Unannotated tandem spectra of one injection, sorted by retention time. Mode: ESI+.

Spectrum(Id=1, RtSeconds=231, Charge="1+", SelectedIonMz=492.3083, data=[(137.138,108),(175.097,438),(176.098,126),(183.100,122),(192.135,174),(236.198,110),(257.184,107),(384.290,144),(450.280,237),(492.313,999)])

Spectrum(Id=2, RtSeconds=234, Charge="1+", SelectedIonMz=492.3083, data=[(79.024,45),(104.104,44),(174.081,70),(175.095,158),(177.105,77),(188.139,48),(203.141,99),(256.159,43),(347.211,94),(492.306,999)])

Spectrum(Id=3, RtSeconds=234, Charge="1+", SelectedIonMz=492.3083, data=[(93.029,136),(100.109,116),(115.037,69),(149.024,56),(174.087,203),(175.107,239),(185.118,55),(188.105,251),(291.185,140),(492.311,999)])

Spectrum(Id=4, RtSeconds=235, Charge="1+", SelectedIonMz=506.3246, data=[(86.094,70),(105.069,138),(138.101,61),(189.110,79),(245.963,90),(254.152,58),(257.166,49),(297.225,53),(478.318,42),(506.323,999)])

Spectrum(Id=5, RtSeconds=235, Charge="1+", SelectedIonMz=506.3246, data=[(81.063,40),(105.067,45),(123.117,82),(133.043,94),(189.108,118),(200.103,40),(212.105,48),(229.133,58),(229.196,57),(506.321,999)])

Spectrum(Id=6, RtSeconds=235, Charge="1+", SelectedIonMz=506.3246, data=[(91.052,35),(93.072,40),(121.091,72),(138.086,51),(189.111,152),(223.181,30),(445.334,35),(478.313,53),(489.342,28),(506.321,999)])

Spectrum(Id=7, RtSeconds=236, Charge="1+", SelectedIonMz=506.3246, data=[(95.044,75),(107.085,34),(133.044,34),(137.097,30),(189.111,240),(216.136,31),(250.223,48),(334.210,31),(463.346,33),(506.325,999)])

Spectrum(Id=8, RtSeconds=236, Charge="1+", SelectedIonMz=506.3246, data=[(93.070,18),(107.088,31),(113.070,43),(149.076,25),(150.088,22),(175.158,16),(189.111,151),(203.129,36),(243.156,19),(506.325,999)])

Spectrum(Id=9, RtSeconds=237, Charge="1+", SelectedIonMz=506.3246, data=[(55.012,11),(105.070,21),(149.022,29),(189.113,113),(190.106,15),(393.398,18),(406.301,9),(444.323,10),(478.325,32),(506.327,999)])

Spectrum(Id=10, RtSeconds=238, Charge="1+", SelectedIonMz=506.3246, data=[(134.077,17),(189.111,221),(190.118,31),(202.112,14),(339.248,25),(394.299,25),(445.315,14),(478.319,18),(488.306,14),(506.327,999)])

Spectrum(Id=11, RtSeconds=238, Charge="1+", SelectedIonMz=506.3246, data=[(99.066,43),(105.067,24),(136.015,20),(166.146,29),(189.112,191),(259.186,17),(313.188,18),(424.248,17),(462.322,21),(506.325,999)])

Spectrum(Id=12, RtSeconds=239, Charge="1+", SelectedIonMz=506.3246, data=[(105.068,48),(189.112,151),(214.119,28),(272.186,13),(380.289,33),(407.299,23),(462.329,19),(462.373,20),(479.337,14),(506.327,999)])

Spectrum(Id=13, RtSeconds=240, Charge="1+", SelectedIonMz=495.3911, data=[(151.108,84),(167.082,64),(179.131,50),(242.183,38),(260.202,45),(328.144,65),(340.223,42),(380.169,44),(452.373,35),(495.388,999)])

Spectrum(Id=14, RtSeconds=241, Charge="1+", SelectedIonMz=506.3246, data=[(135.082,52),(178.120,86),(185.901,56),(189.116,117),(202.117,163),(324.229,35),(434.299,34),(476.918,29),(478.325,25),(506.323,999)])

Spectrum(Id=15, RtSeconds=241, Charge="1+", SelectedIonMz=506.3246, data=[(119.087,76),(162.022,59),(189.114,140),(200.103,63),(202.119,56),(230.142,116),(272.187,44),(311.213,90),(478.283,46),(506.323,999)])

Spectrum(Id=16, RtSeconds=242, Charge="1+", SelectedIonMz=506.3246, data=[(131.088,183),(140.110,64),(159.015,59),(189.113,351),(229.138,94),(270.177,135),(272.134,72),(444.328,100),(478.337,56),(506.325,999)])

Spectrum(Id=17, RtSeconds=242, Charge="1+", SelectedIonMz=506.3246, data=[(98.058,29),(176.035,39),(188.051,21),(189.112,375),(203.141,21),(217.134,19),(295.280,57),(436.232,27),(479.329,34),(506.323,999)])

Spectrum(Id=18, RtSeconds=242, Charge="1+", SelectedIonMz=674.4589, data=[(175.096,675),(203.126,469),(246.146,771),(247.154,228),(398.298,159),(399.308,227),(400.310,176),(528.365,585),(529.369,321),(674.459,999)])

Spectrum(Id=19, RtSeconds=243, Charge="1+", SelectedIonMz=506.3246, data=[(67.052,80),(151.077,94),(164.081,38),(189.112,146),(190.114,62),(213.132,49),(270.176,22),(406.319,23),(444.318,102),(506.327,999)])

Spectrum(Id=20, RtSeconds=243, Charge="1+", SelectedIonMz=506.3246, data=[(89.062,23),(110.068,48),(161.025,40),(189.111,166),(257.227,29),(258.121,42),(380.283,27),(479.330,49),(488.310,27),(506.325,999)])

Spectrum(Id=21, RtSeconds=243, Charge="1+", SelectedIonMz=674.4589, data=[(175.096,384),(203.130,336),(246.142,912),(342.237,279),(343.242,238),(399.310,246),(454.290,269),(472.299,240),(528.365,725),(674.465,999)])

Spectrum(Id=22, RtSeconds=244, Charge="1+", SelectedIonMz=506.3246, data=[(81.071,249),(146.100,49),(175.104,68),(182.155,216),(189.110,277),(261.141,60),(327.260,35),(444.314,116),(479.338,33),(506.323,999)])

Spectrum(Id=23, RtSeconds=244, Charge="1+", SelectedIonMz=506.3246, data=[(81.069,110),(85.065,96),(107.084,117),(109.099,506),(135.079,275),(173.131,133),(189.116,170),(479.332,87),(490.661,87),(506.326,999)])

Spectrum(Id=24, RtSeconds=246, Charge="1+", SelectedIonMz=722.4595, data=[(223.095,654),(250.121,216),(251.131,175),(252.130,164),(294.144,812),(447.309,338),(520.296,310),(576.364,589),(577.368,331),(722.461,999)])

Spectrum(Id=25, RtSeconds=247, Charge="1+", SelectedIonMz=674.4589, data=[(175.092,210),(202.120,172),(203.125,206),(246.144,493),(247.151,190),(399.310,531),(400.312,217),(528.365,628),(529.369,214),(674.459,999)])

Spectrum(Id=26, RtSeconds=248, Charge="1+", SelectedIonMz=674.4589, data=[(175.096,606),(203.125,349),(246.148,755),(247.153,480),(342.237,330),(399.307,446),(400.318,329),(528.363,780),(529.366,510),(674.459,999)])

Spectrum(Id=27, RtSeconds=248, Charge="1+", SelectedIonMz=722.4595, data=[(223.094,284),(251.126,219),(294.142,454),(295.148,129),(447.308,249),(502.295,128),(576.362,489),(577.363,212),(620.383,139),(722.458,999)])

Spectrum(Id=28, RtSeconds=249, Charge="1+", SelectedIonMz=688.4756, data=[(189.113,519),(217.145,327),(260.162,789),(261.169,190),(413.326,379),(487.323,116),(542.384,636),(543.387,170),(544.399,125),(688.480,999)])

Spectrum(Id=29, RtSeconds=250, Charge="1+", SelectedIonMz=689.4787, data=[(189.111,385),(217.142,152),(218.148,154),(260.161,667),(261.167,500),(469.314,145),(504.343,169),(543.387,509),(544.387,175),(689.485,999)])

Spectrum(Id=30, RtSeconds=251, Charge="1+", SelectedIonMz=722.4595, data=[(223.097,288),(294.142,267),(295.147,248),(433.299,183),(447.312,234),(448.311,206),(502.284,192),(576.363,307),(577.365,218),(722.461,999)])

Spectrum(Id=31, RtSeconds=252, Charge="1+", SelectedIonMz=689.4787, data=[(189.111,257),(216.133,127),(217.143,144),(260.160,299),(261.164,452),(413.332,138),(487.314,132),(543.380,252),(587.406,155),(689.479,999)])

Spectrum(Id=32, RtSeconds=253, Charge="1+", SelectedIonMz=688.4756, data=[(189.112,261),(217.143,309),(260.160,448),(261.164,165),(413.324,506),(468.309,154),(486.313,168),(542.379,447),(543.388,199),(688.475,999)])

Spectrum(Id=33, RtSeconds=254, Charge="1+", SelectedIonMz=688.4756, data=[(189.112,469),(217.139,163),(260.160,632),(261.165,267),(413.328,245),(414.323,268),(468.308,140),(542.380,505),(543.382,258),(688.474,999)])

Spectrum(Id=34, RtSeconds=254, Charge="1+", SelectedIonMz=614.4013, data=[(189.110,999),(190.119,124),(202.117,148),(256.162,81),(257.171,231),(352.254,138),(394.305,86),(468.307,102),(496.338,227),(614.395,155)])

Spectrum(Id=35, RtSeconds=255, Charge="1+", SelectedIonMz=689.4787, data=[(189.110,247),(217.140,232),(260.160,244),(261.166,295),(357.254,200),(414.328,289),(469.312,208),(543.383,438),(544.394,219),(689.478,999)])

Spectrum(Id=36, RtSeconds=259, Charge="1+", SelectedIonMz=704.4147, data=[(102.130,205),(159.067,363),(168.074,239),(222.052,208),(223.063,779),(263.092,215),(494.317,280),(640.413,999),(641.428,580),(704.420,355)])

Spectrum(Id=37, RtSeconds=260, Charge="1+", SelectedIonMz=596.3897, data=[(166.117,133),(189.113,247),(422.299,101),(468.335,94),(478.335,100),(494.327,118),(496.335,640),(497.339,176),(522.297,118),(596.389,999)])

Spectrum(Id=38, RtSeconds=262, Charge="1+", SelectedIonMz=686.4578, data=[(189.113,410),(205.109,670),(245.142,203),(271.190,195),(340.224,230),(368.259,152),(486.315,210),(540.363,540),(628.518,245),(686.465,999)])

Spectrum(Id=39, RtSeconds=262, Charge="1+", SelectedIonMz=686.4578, data=[(189.112,198),(202.115,298),(205.108,442),(271.186,256),(355.244,192),(411.309,201),(540.367,494),(541.372,275),(542.375,297),(686.457,999)])

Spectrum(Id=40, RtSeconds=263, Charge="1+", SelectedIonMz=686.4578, data=[(71.083,320),(189.111,543),(205.105,716),(206.111,462),(273.168,332),(368.251,523),(540.368,962),(541.366,374),(542.376,433),(686.455,999)])

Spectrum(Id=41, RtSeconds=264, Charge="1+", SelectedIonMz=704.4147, data=[(159.064,294),(168.075,309),(223.062,688),(224.068,261),(263.090,286),(436.288,240),(494.326,315),(640.415,999),(641.415,583),(704.420,521)])

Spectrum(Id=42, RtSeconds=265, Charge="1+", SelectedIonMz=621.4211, data=[(189.111,105),(234.184,55),(466.330,45),(494.322,145),(495.324,96),(565.436,47),(566.429,82),(593.422,70),(594.441,62),(621.426,999)])

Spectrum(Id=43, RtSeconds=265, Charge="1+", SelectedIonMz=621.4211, data=[(166.118,48),(189.111,126),(193.101,67),(394.312,50),(494.323,137),(495.328,49),(565.429,97),(566.425,52),(593.434,62),(621.423,999)])

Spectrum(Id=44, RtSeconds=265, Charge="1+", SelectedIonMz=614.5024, data=[(87.045,37),(152.131,73),(156.135,46),(166.143,57),(220.166,37),(235.214,41),(249.229,54),(297.228,43),(311.247,39),(614.502,999)])

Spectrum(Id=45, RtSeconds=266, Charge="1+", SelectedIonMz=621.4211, data=[(109.107,42),(189.115,102),(222.181,41),(494.313,63),(495.328,70),(565.433,106),(566.441,44),(593.415,55),(594.425,45),(621.423,999)])

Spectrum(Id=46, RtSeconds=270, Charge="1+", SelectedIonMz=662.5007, data=[(105.071,42),(110.082,48),(124.101,44),(133.098,39),(135.114,33),(166.146,44),(283.213,33),(311.242,53),(366.291,38),(662.500,999)])

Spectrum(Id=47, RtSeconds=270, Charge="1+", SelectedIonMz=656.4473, data=[(175.096,999),(188.102,179),(189.111,157),(256.166,143),(257.174,393),(338.244,254),(454.283,198),(510.352,367),(511.351,197),(656.445,426)])

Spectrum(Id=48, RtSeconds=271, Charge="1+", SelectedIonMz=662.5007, data=[(84.076,42),(87.048,52),(96.045,47),(105.067,73),(123.119,49),(166.147,82),(175.118,49),(269.195,47),(297.228,50),(662.504,999)])

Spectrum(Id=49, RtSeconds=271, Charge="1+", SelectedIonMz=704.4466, data=[(223.095,999),(236.103,183),(305.171,240),(306.181,107),(386.242,106),(429.296,102),(502.295,128),(558.353,277),(560.365,130),(704.442,487)])

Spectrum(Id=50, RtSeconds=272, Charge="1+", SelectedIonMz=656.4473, data=[(175.098,999),(176.102,90),(215.130,99),(243.160,144),(256.168,94),(257.175,204),(338.243,106),(510.352,385),(511.358,110),(656.445,328)])

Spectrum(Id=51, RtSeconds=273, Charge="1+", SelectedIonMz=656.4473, data=[(175.096,999),(243.159,347),(244.163,80),(338.243,91),(455.303,140),(456.309,110),(510.356,352),(511.356,121),(512.370,70),(656.450,316)])

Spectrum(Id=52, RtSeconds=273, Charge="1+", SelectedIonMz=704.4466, data=[(223.095,999),(224.098,312),(263.129,332),(291.159,249),(305.173,122),(502.286,167),(558.352,469),(559.357,178),(560.370,143),(704.446,479)])

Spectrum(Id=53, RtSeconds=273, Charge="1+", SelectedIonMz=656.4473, data=[(175.096,999),(176.097,118),(215.127,145),(243.157,343),(257.174,75),(454.295,86),(510.355,234),(511.357,171),(512.371,200),(656.448,368)])

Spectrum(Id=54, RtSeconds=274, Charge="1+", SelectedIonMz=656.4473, data=[(135.088,98),(175.096,999),(176.098,120),(243.158,312),(337.268,83),(338.248,110),(454.291,149),(510.349,272),(512.368,123),(656.447,273)])

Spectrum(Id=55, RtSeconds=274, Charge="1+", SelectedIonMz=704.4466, data=[(223.096,999),(224.100,132),(263.130,149),(291.155,273),(292.163,114),(305.179,109),(502.290,130),(558.354,380),(559.357,172),(704.448,707)])

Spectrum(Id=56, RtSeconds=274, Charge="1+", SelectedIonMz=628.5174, data=[(105.068,31),(166.147,119),(180.164,59),(194.175,62),(221.196,39),(235.216,44),(277.260,26),(291.281,27),(297.240,25),(628.520,999)])

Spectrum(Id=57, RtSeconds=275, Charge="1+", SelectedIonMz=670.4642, data=[(189.113,999),(202.122,204),(203.126,206),(257.174,234),(271.190,472),(352.256,273),(524.367,489),(525.376,205),(526.381,182),(670.464,681)])

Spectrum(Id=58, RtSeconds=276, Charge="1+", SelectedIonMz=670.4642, data=[(189.111,999),(257.175,206),(270.180,134),(271.190,116),(468.307,124),(524.370,311),(525.372,140),(526.378,131),(568.388,134),(670.460,489)])

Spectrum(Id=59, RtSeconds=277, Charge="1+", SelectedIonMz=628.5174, data=[(105.067,37),(166.149,38),(180.166,34),(222.205,32),(249.237,31),(270.206,30),(283.221,32),(298.237,27),(325.244,24),(628.522,999)])

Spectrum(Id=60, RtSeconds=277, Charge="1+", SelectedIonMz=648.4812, data=[(95.088,306),(110.058,208),(123.114,355),(166.120,999),(222.182,506),(236.199,757),(237.201,220),(248.201,516),(249.203,218),(262.217,206)])

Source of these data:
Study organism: Marine sponges, algae and tunicates
Study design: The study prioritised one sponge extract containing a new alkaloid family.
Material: marine sponge n-BuOH extract
Method: UPLC-QTOF MS/MS, Agilent 6545
Extract: n-BuOH partition of EtOH extract
Dataset: Marine Specimens Lab
MassIVE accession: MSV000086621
